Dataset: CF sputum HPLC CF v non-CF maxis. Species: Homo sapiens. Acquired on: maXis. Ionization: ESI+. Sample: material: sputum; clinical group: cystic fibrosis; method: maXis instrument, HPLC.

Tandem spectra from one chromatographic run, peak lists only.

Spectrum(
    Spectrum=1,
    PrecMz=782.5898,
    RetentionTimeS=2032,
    msms=[(98.988, 4), (105.070, 4), (146.983, 7), (184.074, 100), (185.075, 7), (226.963, 5), (361.270, 6), (362.926, 6), (389.306, 7), (599.503, 7), (723.498, 8)]
)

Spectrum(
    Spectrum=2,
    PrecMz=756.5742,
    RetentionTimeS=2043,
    msms=[(146.982, 12), (184.074, 100), (264.266, 5), (337.274, 5), (361.276, 11)]
)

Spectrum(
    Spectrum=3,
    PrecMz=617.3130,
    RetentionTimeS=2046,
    msms=[(104.107, 100), (177.089, 20), (277.921, 26), (324.112, 25), (338.287, 24), (399.193, 21), (441.196, 29), (495.249, 33), (545.243, 25), (550.292, 35), (555.375, 29), (590.271, 24), (614.449, 28), (615.256, 29)]
)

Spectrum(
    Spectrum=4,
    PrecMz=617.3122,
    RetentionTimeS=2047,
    msms=[(104.108, 100), (124.999, 34), (168.064, 35), (186.082, 38), (226.951, 34), (241.103, 35), (253.132, 34), (399.176, 49), (401.191, 35), (401.945, 34), (495.242, 47), (555.381, 73), (556.374, 47), (614.444, 54)]
)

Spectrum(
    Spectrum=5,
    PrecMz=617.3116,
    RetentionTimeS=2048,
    msms=[(104.106, 100), (105.111, 47), (161.066, 21), (172.981, 20), (184.071, 36), (226.949, 23), (295.146, 20), (345.125, 34), (363.230, 20), (378.208, 21), (436.876, 21), (464.115, 20), (555.378, 21), (556.372, 47)]
)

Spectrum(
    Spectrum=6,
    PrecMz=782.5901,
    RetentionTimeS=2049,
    msms=[(146.983, 13), (158.966, 5), (184.073, 100), (185.073, 9), (226.950, 14), (270.200, 6), (361.279, 8), (362.915, 5), (363.958, 5), (389.295, 7), (430.914, 5), (599.489, 7), (723.493, 10), (725.484, 7)]
)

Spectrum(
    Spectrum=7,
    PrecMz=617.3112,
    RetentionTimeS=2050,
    msms=[(104.106, 100), (109.104, 17), (138.051, 15), (167.006, 17), (177.092, 43), (255.122, 14), (262.249, 14), (347.138, 15), (352.179, 15), (479.231, 14), (555.387, 43), (557.415, 17), (614.457, 17), (615.462, 25)]
)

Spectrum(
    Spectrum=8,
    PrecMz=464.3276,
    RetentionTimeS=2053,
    msms=[(98.983, 11), (109.103, 10), (125.001, 8), (142.027, 9), (155.009, 18), (164.118, 8), (166.087, 8), (177.158, 8), (185.074, 8), (292.299, 100), (293.302, 18), (310.307, 32), (390.282, 10), (408.420, 12)]
)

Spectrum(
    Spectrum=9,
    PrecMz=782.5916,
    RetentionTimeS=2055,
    msms=[(125.132, 5), (146.982, 22), (150.992, 4), (151.148, 5), (184.074, 100), (204.091, 7), (226.955, 6), (361.274, 6), (389.304, 6), (510.289, 6), (599.496, 6), (614.476, 5), (723.502, 7), (780.599, 6)]
)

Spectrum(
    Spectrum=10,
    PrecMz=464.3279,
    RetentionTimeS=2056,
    msms=[(155.009, 30), (184.072, 12), (226.949, 8), (244.265, 8), (264.130, 8), (292.298, 100), (293.301, 34), (294.309, 10), (310.093, 9), (310.311, 44), (390.272, 23), (431.246, 9), (446.297, 12), (461.271, 10)]
)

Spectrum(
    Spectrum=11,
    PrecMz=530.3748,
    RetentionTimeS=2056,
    msms=[(104.107, 72), (126.060, 10), (138.052, 11), (176.991, 27), (195.004, 32), (226.954, 18), (339.289, 21), (427.261, 10), (471.284, 100), (472.283, 58), (473.265, 13), (473.293, 15), (485.258, 19), (486.257, 22)]
)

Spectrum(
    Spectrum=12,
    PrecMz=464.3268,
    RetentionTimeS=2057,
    msms=[(95.087, 6), (109.104, 11), (116.996, 6), (123.132, 7), (137.127, 7), (155.010, 16), (165.165, 9), (173.022, 14), (243.133, 13), (292.299, 100), (293.301, 28), (310.311, 21), (311.311, 14), (446.304, 8)]
)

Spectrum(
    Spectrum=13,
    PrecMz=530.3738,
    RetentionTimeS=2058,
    msms=[(57.040, 9), (104.107, 74), (146.983, 10), (158.971, 9), (164.007, 9), (195.001, 35), (226.947, 10), (339.285, 11), (469.263, 9), (471.283, 100), (472.286, 33), (473.263, 12), (485.262, 14), (486.270, 15)]
)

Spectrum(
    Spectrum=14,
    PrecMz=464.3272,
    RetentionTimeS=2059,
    msms=[(52.062, 8), (98.983, 7), (116.994, 6), (151.153, 6), (155.008, 10), (243.131, 10), (244.144, 7), (267.284, 6), (292.299, 100), (293.303, 36), (310.310, 36), (311.312, 11), (390.264, 9), (448.269, 6)]
)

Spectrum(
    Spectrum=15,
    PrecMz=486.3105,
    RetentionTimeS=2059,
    msms=[(114.971, 11), (120.968, 22), (146.001, 19), (176.992, 100), (177.999, 13), (195.005, 13), (228.207, 12), (365.300, 34), (425.247, 23), (429.251, 13), (443.251, 90), (444.246, 38), (445.267, 26), (446.270, 16)]
)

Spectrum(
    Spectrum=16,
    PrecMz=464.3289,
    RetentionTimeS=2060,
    msms=[(97.061, 6), (107.087, 5), (109.101, 10), (142.031, 5), (155.011, 13), (155.116, 5), (244.138, 7), (292.299, 100), (293.302, 25), (310.309, 38), (311.312, 8), (327.292, 5), (390.275, 12), (446.303, 7)]
)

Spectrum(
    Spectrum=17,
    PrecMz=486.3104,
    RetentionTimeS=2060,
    msms=[(120.968, 30), (134.089, 14), (145.995, 40), (176.992, 100), (177.113, 22), (195.004, 20), (225.070, 14), (319.361, 15), (363.282, 19), (425.239, 16), (442.746, 14), (443.251, 79), (444.256, 37), (445.266, 57)]
)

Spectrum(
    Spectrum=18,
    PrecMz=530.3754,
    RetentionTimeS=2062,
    msms=[(104.107, 71), (105.107, 8), (134.087, 6), (145.994, 10), (146.981, 18), (194.999, 12), (264.261, 10), (339.330, 6), (365.304, 9), (389.293, 8), (471.283, 100), (472.285, 32), (473.284, 9), (485.259, 24)]
)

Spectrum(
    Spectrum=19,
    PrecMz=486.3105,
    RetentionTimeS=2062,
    msms=[(120.965, 25), (145.999, 17), (158.981, 7), (176.991, 34), (195.002, 11), (219.215, 7), (363.283, 17), (408.199, 7), (425.241, 15), (443.252, 100), (444.249, 32), (445.267, 21), (447.208, 9), (447.240, 10)]
)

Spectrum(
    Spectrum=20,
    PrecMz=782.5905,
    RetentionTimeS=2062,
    msms=[(146.982, 9), (158.165, 5), (184.073, 100), (185.075, 7), (203.151, 5), (226.953, 4), (389.300, 6), (420.336, 5), (510.311, 4), (577.524, 6), (595.489, 5), (599.496, 12), (723.492, 10), (724.504, 7)]
)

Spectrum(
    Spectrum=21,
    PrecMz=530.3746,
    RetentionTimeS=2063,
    msms=[(104.108, 99), (120.962, 10), (146.983, 29), (176.992, 23), (195.002, 23), (264.268, 14), (339.290, 12), (365.302, 13), (390.312, 11), (427.248, 11), (471.283, 100), (472.285, 72), (473.291, 16), (485.262, 17)]
)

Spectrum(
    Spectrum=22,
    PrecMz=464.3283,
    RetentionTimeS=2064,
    msms=[(95.084, 7), (98.982, 5), (107.087, 7), (150.136, 4), (155.011, 8), (180.914, 4), (292.300, 100), (293.302, 21), (294.310, 5), (310.309, 38), (311.315, 10), (327.288, 8), (390.272, 14), (391.284, 6)]
)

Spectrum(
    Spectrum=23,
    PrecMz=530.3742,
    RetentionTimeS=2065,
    msms=[(104.107, 100), (138.051, 11), (176.991, 12), (195.003, 18), (264.266, 20), (269.039, 9), (339.289, 14), (367.284, 7), (389.295, 9), (441.233, 7), (471.282, 84), (472.285, 25), (485.261, 12), (486.272, 11)]
)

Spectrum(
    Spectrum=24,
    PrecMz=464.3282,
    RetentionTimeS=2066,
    msms=[(95.083, 5), (135.114, 5), (149.134, 6), (151.095, 5), (155.008, 14), (198.051, 7), (209.215, 5), (292.299, 100), (293.303, 35), (294.312, 5), (310.311, 28), (311.323, 8), (327.290, 7), (390.275, 8)]
)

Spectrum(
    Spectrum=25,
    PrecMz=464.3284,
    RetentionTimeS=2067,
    msms=[(91.057, 5), (121.102, 4), (155.010, 12), (226.949, 7), (269.253, 4), (277.143, 4), (292.299, 100), (293.303, 23), (310.188, 6), (310.310, 42), (311.318, 11), (327.285, 4), (390.276, 10), (391.280, 5)]
)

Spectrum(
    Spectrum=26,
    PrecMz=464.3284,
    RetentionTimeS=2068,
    msms=[(95.085, 4), (135.114, 5), (142.027, 8), (155.009, 24), (177.169, 5), (292.301, 100), (293.302, 30), (296.206, 5), (310.311, 13), (311.312, 8), (327.291, 9), (377.223, 5), (390.275, 13), (420.021, 5)]
)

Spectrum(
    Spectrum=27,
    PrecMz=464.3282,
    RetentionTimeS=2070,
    msms=[(98.982, 7), (126.126, 4), (155.011, 14), (184.075, 8), (222.234, 5), (269.247, 5), (292.299, 100), (293.302, 16), (310.312, 25), (311.317, 11), (327.288, 6), (390.274, 7), (391.274, 7), (446.304, 5)]
)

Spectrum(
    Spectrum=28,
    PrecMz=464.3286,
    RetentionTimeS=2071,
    msms=[(95.085, 6), (98.985, 7), (121.105, 5), (123.114, 8), (149.136, 5), (155.009, 8), (194.188, 7), (264.275, 5), (292.299, 100), (293.302, 26), (310.311, 32), (311.315, 7), (327.287, 5), (390.271, 5)]
)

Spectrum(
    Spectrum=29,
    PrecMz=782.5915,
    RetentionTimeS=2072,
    msms=[(146.981, 15), (183.954, 5), (184.073, 100), (185.075, 9), (308.296, 5), (361.271, 10), (366.138, 5), (389.308, 7), (421.338, 5), (430.927, 6), (508.272, 6), (577.522, 12), (599.496, 8), (723.491, 8)]
)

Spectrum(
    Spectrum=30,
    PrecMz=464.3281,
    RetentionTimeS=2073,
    msms=[(95.086, 10), (98.982, 5), (109.100, 8), (135.120, 9), (155.011, 25), (158.963, 7), (292.299, 100), (293.304, 30), (310.312, 35), (311.310, 15), (390.272, 9), (391.274, 7), (446.298, 7), (464.323, 6)]
)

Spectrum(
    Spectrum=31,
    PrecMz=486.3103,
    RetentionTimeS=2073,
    msms=[(120.966, 22), (145.997, 20), (176.991, 64), (289.859, 9), (332.222, 8), (354.118, 8), (363.298, 16), (364.293, 8), (425.241, 17), (426.241, 11), (427.261, 12), (443.252, 100), (444.256, 27), (445.263, 16)]
)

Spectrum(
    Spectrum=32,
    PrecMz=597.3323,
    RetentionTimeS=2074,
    msms=[(102.122, 36), (104.107, 100), (105.107, 40), (132.989, 41), (158.963, 38), (184.086, 34), (186.074, 34), (189.124, 38), (218.933, 38), (264.272, 36), (298.304, 36), (401.208, 36), (453.203, 47), (473.259, 60)]
)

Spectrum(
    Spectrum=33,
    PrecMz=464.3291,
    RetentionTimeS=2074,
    msms=[(98.983, 6), (107.087, 4), (149.134, 5), (155.007, 6), (269.243, 5), (292.299, 100), (293.303, 22), (303.137, 4), (310.309, 29), (311.309, 9), (367.196, 4), (390.280, 9), (444.295, 4)]
)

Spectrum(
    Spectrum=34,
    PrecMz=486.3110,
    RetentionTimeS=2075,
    msms=[(120.965, 17), (133.083, 8), (145.998, 12), (158.981, 7), (176.992, 56), (195.002, 14), (264.269, 8), (321.143, 11), (363.288, 7), (425.241, 9), (430.133, 7), (443.254, 100), (444.253, 7), (445.267, 16)]
)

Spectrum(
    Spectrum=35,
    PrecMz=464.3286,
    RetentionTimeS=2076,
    msms=[(110.099, 4), (121.107, 4), (142.028, 8), (155.015, 8), (157.089, 4), (220.099, 5), (292.299, 100), (293.302, 31), (310.310, 32), (311.253, 4), (311.312, 16), (390.280, 10), (408.423, 7), (446.298, 5)]
)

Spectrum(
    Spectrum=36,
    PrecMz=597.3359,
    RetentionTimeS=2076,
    msms=[(90.909, 30), (104.106, 33), (105.111, 35), (125.095, 41), (158.964, 32), (176.994, 38), (184.072, 33), (210.993, 39), (226.951, 100), (297.278, 33), (350.275, 33), (469.270, 33), (472.266, 33), (578.261, 35)]
)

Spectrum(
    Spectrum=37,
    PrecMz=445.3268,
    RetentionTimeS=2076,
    msms=[(131.152, 100), (149.024, 100), (154.096, 96), (184.075, 83), (242.101, 100), (309.099, 83), (443.273, 100)]
)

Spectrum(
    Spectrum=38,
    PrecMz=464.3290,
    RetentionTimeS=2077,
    msms=[(109.102, 5), (126.133, 4), (133.102, 4), (142.024, 9), (155.010, 28), (158.964, 8), (173.017, 7), (292.299, 100), (293.301, 27), (294.305, 9), (310.310, 26), (311.315, 4), (390.270, 9), (391.279, 5)]
)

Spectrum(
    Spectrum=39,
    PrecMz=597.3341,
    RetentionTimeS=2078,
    msms=[(96.043, 31), (155.065, 33), (158.964, 41), (163.146, 31), (176.994, 31), (184.074, 33), (185.077, 33), (226.951, 100), (288.919, 33), (435.200, 50), (442.834, 33), (473.263, 47), (553.378, 50), (593.456, 33)]
)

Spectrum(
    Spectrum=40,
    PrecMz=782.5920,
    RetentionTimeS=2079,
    msms=[(97.063, 5), (146.982, 11), (184.074, 100), (213.141, 4), (226.956, 5), (229.205, 4), (235.243, 5), (361.277, 10), (388.302, 6), (391.338, 4), (599.500, 4), (723.501, 9), (724.488, 5), (725.504, 5)]
)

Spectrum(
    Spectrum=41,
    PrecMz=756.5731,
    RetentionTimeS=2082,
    msms=[(146.981, 10), (184.074, 100), (361.271, 5)]
)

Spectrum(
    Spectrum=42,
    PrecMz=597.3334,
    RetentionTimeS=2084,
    msms=[(109.027, 76), (120.967, 63), (155.057, 50), (184.079, 74), (185.072, 58), (351.195, 58), (423.258, 61), (446.149, 61), (470.281, 53), (471.280, 47), (530.371, 63), (532.395, 55), (542.799, 55), (553.369, 100)]
)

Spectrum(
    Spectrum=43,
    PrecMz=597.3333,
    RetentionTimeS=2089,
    msms=[(104.107, 100), (138.058, 33), (163.136, 41), (184.074, 55), (185.074, 31), (185.112, 53), (200.951, 41), (226.954, 73), (430.912, 36), (457.288, 36), (469.261, 34), (471.279, 31), (562.866, 36), (594.330, 34)]
)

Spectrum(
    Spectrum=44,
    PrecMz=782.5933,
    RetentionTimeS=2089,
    msms=[(146.982, 14), (154.017, 4), (162.953, 4), (184.074, 100), (185.073, 8), (204.182, 5), (226.949, 5), (361.269, 11), (387.278, 5), (420.321, 6), (421.228, 4), (577.513, 5), (599.505, 6), (723.495, 7)]
)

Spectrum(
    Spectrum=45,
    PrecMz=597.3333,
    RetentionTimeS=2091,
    msms=[(90.976, 39), (104.106, 37), (136.126, 46), (158.964, 91), (184.074, 100), (195.009, 44), (198.982, 44), (220.043, 46), (226.944, 63), (250.243, 43), (265.965, 43), (362.925, 61), (421.313, 46), (431.210, 41)]
)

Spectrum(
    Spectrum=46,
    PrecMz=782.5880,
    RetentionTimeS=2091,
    msms=[(125.001, 4), (146.981, 11), (184.073, 100), (226.949, 7), (392.294, 5), (599.497, 15), (600.500, 4), (723.492, 5)]
)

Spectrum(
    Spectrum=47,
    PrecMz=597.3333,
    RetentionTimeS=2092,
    msms=[(104.109, 54), (106.065, 85), (126.064, 59), (158.966, 93), (179.004, 68), (184.074, 88), (261.259, 54), (287.009, 54), (471.290, 100), (529.344, 68), (531.365, 56), (553.368, 76), (554.367, 63), (595.145, 71)]
)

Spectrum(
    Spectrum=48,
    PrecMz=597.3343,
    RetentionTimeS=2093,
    msms=[(104.108, 90), (106.067, 61), (133.083, 56), (158.963, 56), (168.071, 56), (184.076, 54), (185.108, 46), (201.114, 51), (223.080, 46), (226.952, 100), (258.899, 56), (285.160, 54), (530.388, 51), (595.346, 49)]
)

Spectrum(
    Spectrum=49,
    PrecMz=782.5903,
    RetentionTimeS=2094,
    msms=[(129.055, 4), (146.979, 10), (184.073, 100), (185.079, 7), (226.952, 8), (361.276, 5), (362.274, 8), (390.317, 10), (599.484, 7), (723.497, 10)]
)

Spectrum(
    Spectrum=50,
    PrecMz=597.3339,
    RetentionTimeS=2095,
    msms=[(133.086, 87), (144.081, 51), (176.994, 49), (184.073, 100), (187.996, 51), (221.139, 49), (226.952, 71), (232.143, 53), (243.111, 51), (244.253, 51), (269.201, 58), (307.257, 49), (471.283, 69), (595.373, 51)]
)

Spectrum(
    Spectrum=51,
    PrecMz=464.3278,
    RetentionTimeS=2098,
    msms=[(95.085, 7), (98.986, 6), (121.062, 6), (149.136, 6), (154.162, 6), (155.010, 24), (155.032, 6), (167.168, 7), (210.092, 14), (226.954, 9), (292.299, 100), (293.302, 21), (310.312, 23), (405.088, 6)]
)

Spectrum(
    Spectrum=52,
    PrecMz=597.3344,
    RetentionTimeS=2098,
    msms=[(104.105, 90), (120.986, 56), (152.108, 46), (158.962, 100), (226.952, 71), (250.252, 56), (327.216, 63), (329.247, 49), (454.204, 49), (471.264, 54), (472.293, 49), (516.479, 54), (538.306, 59), (593.371, 56)]
)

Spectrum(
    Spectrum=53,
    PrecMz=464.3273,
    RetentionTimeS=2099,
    msms=[(98.985, 12), (112.113, 7), (124.122, 8), (185.114, 7), (226.248, 7), (226.957, 13), (285.096, 8), (292.299, 100), (293.300, 29), (310.314, 41), (311.315, 16), (390.272, 12), (391.318, 7), (408.424, 9)]
)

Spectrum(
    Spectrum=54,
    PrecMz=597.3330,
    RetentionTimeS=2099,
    msms=[(90.980, 32), (104.107, 100), (146.988, 35), (184.071, 48), (190.913, 35), (199.117, 32), (226.949, 61), (258.909, 32), (299.266, 39), (351.150, 34), (409.100, 37), (435.173, 34), (471.285, 42), (595.387, 44)]
)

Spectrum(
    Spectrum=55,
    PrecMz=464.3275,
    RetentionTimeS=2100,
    msms=[(124.014, 7), (155.013, 16), (158.965, 7), (163.151, 12), (179.191, 7), (185.112, 12), (253.132, 8), (292.298, 100), (293.302, 31), (294.307, 8), (310.310, 68), (311.315, 11), (312.313, 9), (390.275, 13)]
)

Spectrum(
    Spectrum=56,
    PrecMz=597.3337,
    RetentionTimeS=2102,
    msms=[(104.108, 100), (145.995, 54), (173.083, 48), (175.089, 43), (200.959, 43), (204.079, 52), (218.054, 46), (226.952, 72), (351.288, 46), (365.142, 46), (407.236, 50), (453.198, 54), (466.049, 48), (553.366, 43)]
)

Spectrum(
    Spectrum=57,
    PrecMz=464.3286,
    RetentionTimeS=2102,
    msms=[(133.113, 9), (155.013, 12), (210.094, 14), (228.174, 8), (231.133, 9), (265.077, 8), (292.300, 100), (293.304, 39), (293.342, 9), (310.310, 36), (311.309, 10), (312.297, 9), (369.318, 9), (390.276, 11)]
)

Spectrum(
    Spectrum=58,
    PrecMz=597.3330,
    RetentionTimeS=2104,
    msms=[(104.108, 49), (113.060, 34), (139.062, 38), (158.967, 51), (185.114, 46), (204.081, 56), (226.952, 100), (273.179, 44), (294.936, 38), (409.203, 57), (419.186, 72), (430.902, 54), (435.200, 36), (492.837, 36)]
)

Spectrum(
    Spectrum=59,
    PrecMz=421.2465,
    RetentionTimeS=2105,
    msms=[(143.095, 7), (146.980, 100), (147.995, 6), (155.062, 6), (164.110, 6), (203.046, 13), (221.056, 48), (222.062, 10), (247.067, 9), (285.116, 11), (321.143, 70), (322.144, 16), (419.183, 40), (419.288, 6)]
)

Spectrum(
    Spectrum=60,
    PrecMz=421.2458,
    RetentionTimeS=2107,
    msms=[(106.089, 8), (141.086, 11), (146.982, 100), (203.043, 20), (221.054, 58), (222.054, 10), (241.171, 13), (285.112, 12), (321.144, 76), (322.147, 10), (331.169, 7), (375.214, 7), (419.180, 38), (419.248, 8)]
)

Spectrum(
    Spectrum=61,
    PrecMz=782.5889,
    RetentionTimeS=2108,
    msms=[(117.091, 4), (121.105, 5), (124.997, 5), (146.980, 15), (184.073, 100), (185.075, 7), (361.279, 6), (390.310, 4), (442.859, 5), (475.301, 5), (508.266, 6), (600.497, 7), (723.493, 12), (724.493, 5)]
)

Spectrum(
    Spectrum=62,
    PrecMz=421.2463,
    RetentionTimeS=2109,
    msms=[(141.089, 23), (146.983, 100), (148.988, 8), (203.044, 24), (221.055, 73), (222.056, 8), (241.178, 21), (242.178, 8), (289.000, 8), (321.142, 80), (322.148, 15), (323.156, 10), (331.169, 8), (396.207, 8)]
)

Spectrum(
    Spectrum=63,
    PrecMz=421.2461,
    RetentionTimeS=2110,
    msms=[(119.089, 7), (120.962, 6), (132.866, 6), (141.091, 10), (146.982, 80), (164.991, 16), (203.045, 28), (221.055, 40), (222.056, 14), (285.113, 9), (321.048, 7), (321.141, 100), (322.148, 18), (419.193, 10)]
)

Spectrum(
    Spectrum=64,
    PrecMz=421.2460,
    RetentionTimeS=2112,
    msms=[(141.086, 10), (144.177, 5), (146.981, 100), (147.985, 12), (164.999, 8), (203.043, 29), (221.054, 66), (222.063, 10), (230.106, 5), (241.174, 5), (242.009, 5), (321.143, 50), (322.148, 18), (377.223, 5)]
)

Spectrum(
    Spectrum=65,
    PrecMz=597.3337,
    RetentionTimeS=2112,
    msms=[(104.106, 83), (142.164, 57), (144.074, 67), (158.965, 69), (167.109, 52), (179.007, 55), (186.123, 52), (219.030, 52), (226.948, 100), (236.232, 86), (350.244, 52), (362.913, 79), (418.201, 55), (435.192, 69)]
)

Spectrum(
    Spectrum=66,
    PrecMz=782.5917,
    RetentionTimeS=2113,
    msms=[(146.981, 10), (158.962, 6), (184.074, 100), (184.140, 4), (185.078, 14), (186.084, 8), (226.949, 5), (361.272, 5), (723.490, 15), (724.459, 4), (779.611, 7)]
)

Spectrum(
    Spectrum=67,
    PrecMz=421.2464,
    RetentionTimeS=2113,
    msms=[(120.967, 5), (141.092, 10), (146.981, 100), (189.006, 5), (203.045, 21), (221.055, 42), (221.089, 6), (222.056, 6), (247.076, 5), (277.113, 5), (286.828, 5), (321.143, 79), (322.151, 7), (352.291, 6)]
)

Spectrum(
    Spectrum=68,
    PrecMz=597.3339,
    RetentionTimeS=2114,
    msms=[(50.056, 54), (104.105, 100), (150.102, 64), (158.900, 64), (158.970, 59), (168.056, 59), (212.967, 56), (219.133, 59), (257.248, 67), (294.945, 56), (326.216, 67), (338.865, 59), (415.194, 56), (595.377, 82)]
)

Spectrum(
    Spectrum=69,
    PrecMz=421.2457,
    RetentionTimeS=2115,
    msms=[(87.907, 7), (120.967, 15), (141.087, 12), (146.982, 100), (164.995, 11), (189.012, 8), (203.044, 23), (221.055, 63), (222.058, 11), (224.144, 7), (247.067, 8), (321.143, 92), (322.146, 20), (353.285, 7)]
)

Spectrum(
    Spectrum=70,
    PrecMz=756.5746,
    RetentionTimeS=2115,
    msms=[(146.981, 13), (184.074, 100), (185.077, 5), (226.952, 6), (308.294, 4), (361.271, 6), (362.280, 5), (573.488, 8), (697.476, 6)]
)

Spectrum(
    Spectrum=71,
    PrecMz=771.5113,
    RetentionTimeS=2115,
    msms=[(124.995, 5), (146.984, 6), (164.008, 11), (184.073, 100), (185.074, 13), (226.954, 38), (265.965, 8), (362.928, 13), (430.916, 5), (606.533, 5), (768.528, 5), (768.591, 4)]
)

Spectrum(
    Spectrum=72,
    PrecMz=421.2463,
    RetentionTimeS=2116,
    msms=[(87.956, 5), (107.087, 5), (141.088, 6), (146.981, 100), (147.985, 9), (201.001, 6), (203.044, 19), (218.227, 6), (221.056, 46), (222.055, 7), (223.068, 6), (285.110, 7), (321.144, 56), (322.145, 15)]
)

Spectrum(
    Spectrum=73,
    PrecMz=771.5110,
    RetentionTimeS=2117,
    msms=[(146.981, 5), (158.967, 6), (184.073, 100), (185.080, 5), (226.950, 27), (315.194, 4), (362.925, 13), (430.919, 9), (709.507, 7), (768.546, 4)]
)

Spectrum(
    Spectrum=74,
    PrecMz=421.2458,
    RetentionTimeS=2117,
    msms=[(141.089, 9), (146.982, 100), (147.988, 4), (164.990, 11), (200.094, 4), (203.044, 16), (221.055, 56), (222.059, 13), (226.959, 4), (321.142, 76), (322.148, 12)]
)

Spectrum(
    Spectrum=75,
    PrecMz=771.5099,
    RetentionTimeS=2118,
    msms=[(146.982, 9), (164.007, 14), (184.073, 100), (185.078, 7), (226.951, 18), (294.942, 4), (362.926, 15), (421.227, 4), (430.912, 14)]
)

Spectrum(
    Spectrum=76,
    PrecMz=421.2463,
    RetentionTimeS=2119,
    msms=[(141.087, 16), (146.872, 4), (146.982, 100), (147.986, 11), (203.045, 16), (221.054, 82), (222.056, 6), (241.175, 7), (321.143, 89), (322.145, 15), (323.142, 7), (419.185, 6)]
)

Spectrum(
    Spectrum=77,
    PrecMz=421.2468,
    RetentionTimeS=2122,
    msms=[(120.965, 6), (141.087, 16), (146.981, 100), (147.983, 10), (203.044, 23), (221.055, 78), (222.060, 6), (277.120, 4), (321.144, 100), (322.146, 14)]
)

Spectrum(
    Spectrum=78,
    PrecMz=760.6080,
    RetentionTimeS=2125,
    msms=[(184.073, 100), (185.076, 11), (421.232, 27), (422.235, 5)]
)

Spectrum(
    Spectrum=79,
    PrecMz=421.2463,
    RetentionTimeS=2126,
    msms=[(120.970, 4), (141.088, 11), (146.982, 100), (147.986, 5), (203.044, 25), (204.045, 5), (221.055, 64), (321.143, 76), (322.146, 13), (323.151, 4)]
)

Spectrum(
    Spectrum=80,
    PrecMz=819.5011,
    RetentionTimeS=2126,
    msms=[(184.072, 11), (421.232, 100), (422.237, 22), (423.240, 6)]
)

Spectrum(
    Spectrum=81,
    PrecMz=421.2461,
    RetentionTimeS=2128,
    msms=[(120.964, 7), (135.116, 5), (141.090, 8), (146.982, 100), (177.081, 4), (203.043, 15), (221.055, 77), (221.873, 5), (222.058, 9), (251.127, 5), (277.121, 4), (321.143, 73), (322.148, 15), (419.178, 4)]
)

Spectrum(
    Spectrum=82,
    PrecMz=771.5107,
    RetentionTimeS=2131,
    msms=[(146.982, 5), (158.962, 8), (164.010, 9), (184.073, 100), (185.076, 8), (226.952, 22), (362.927, 13), (430.915, 4), (725.486, 4)]
)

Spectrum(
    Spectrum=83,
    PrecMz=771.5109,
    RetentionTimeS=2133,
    msms=[(146.980, 5), (184.073, 100), (185.079, 7), (226.952, 24), (294.943, 4), (362.924, 11), (430.911, 10), (639.436, 4)]
)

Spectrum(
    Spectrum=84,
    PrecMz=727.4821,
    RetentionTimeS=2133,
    msms=[(164.009, 23), (184.072, 87), (186.075, 19), (337.273, 100), (338.279, 36), (339.286, 41), (363.288, 99), (364.264, 47), (364.289, 42), (542.489, 29), (585.527, 34), (666.479, 21), (667.500, 23), (725.558, 19)]
)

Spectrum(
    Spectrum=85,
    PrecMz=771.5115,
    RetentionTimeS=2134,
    msms=[(104.109, 6), (164.009, 18), (184.073, 100), (185.077, 6), (226.949, 29), (294.938, 7), (362.925, 11), (363.927, 6), (365.136, 6), (430.914, 13), (585.489, 6), (709.485, 5), (768.562, 5), (769.571, 6)]
)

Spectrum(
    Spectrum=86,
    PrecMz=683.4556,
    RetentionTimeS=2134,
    msms=[(104.112, 74), (121.107, 100), (133.088, 89), (184.072, 70), (191.089, 81), (219.121, 74), (228.090, 81), (251.124, 78), (273.222, 78), (299.143, 74), (362.935, 93), (365.135, 70), (614.338, 74), (681.558, 78)]
)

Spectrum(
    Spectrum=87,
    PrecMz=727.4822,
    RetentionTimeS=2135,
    msms=[(177.107, 31), (184.074, 96), (226.953, 52), (291.239, 29), (337.274, 66), (338.275, 26), (339.286, 42), (363.288, 100), (364.255, 64), (364.290, 61), (585.517, 29), (666.479, 75), (667.494, 25), (725.550, 27)]
)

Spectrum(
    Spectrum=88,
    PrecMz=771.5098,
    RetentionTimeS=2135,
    msms=[(120.965, 6), (133.084, 5), (146.982, 8), (164.010, 5), (184.074, 100), (185.077, 9), (226.952, 19), (294.935, 6), (362.926, 17), (430.915, 9), (498.911, 4), (709.599, 5), (768.583, 6), (769.548, 6)]
)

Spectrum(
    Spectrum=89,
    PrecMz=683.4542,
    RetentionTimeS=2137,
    msms=[(133.087, 67), (168.066, 54), (177.113, 100), (184.076, 74), (215.128, 59), (226.952, 72), (264.277, 74), (293.236, 69), (365.142, 85), (406.170, 64), (479.206, 69), (540.883, 56), (680.485, 92), (681.444, 56)]
)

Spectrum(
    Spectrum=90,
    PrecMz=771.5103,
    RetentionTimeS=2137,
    msms=[(158.962, 5), (164.012, 8), (184.073, 100), (185.075, 9), (226.951, 21), (294.942, 9), (362.928, 13), (430.917, 12), (498.898, 5), (627.530, 5), (709.465, 5), (709.510, 9), (710.525, 5), (769.578, 4)]
)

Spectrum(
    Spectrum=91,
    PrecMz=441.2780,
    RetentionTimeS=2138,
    msms=[(119.087, 44), (119.102, 41), (132.044, 59), (218.110, 36), (247.226, 56), (270.099, 100), (275.106, 31), (280.303, 33), (315.174, 26), (337.016, 33), (371.844, 31), (380.388, 48), (439.223, 41), (439.389, 31)]
)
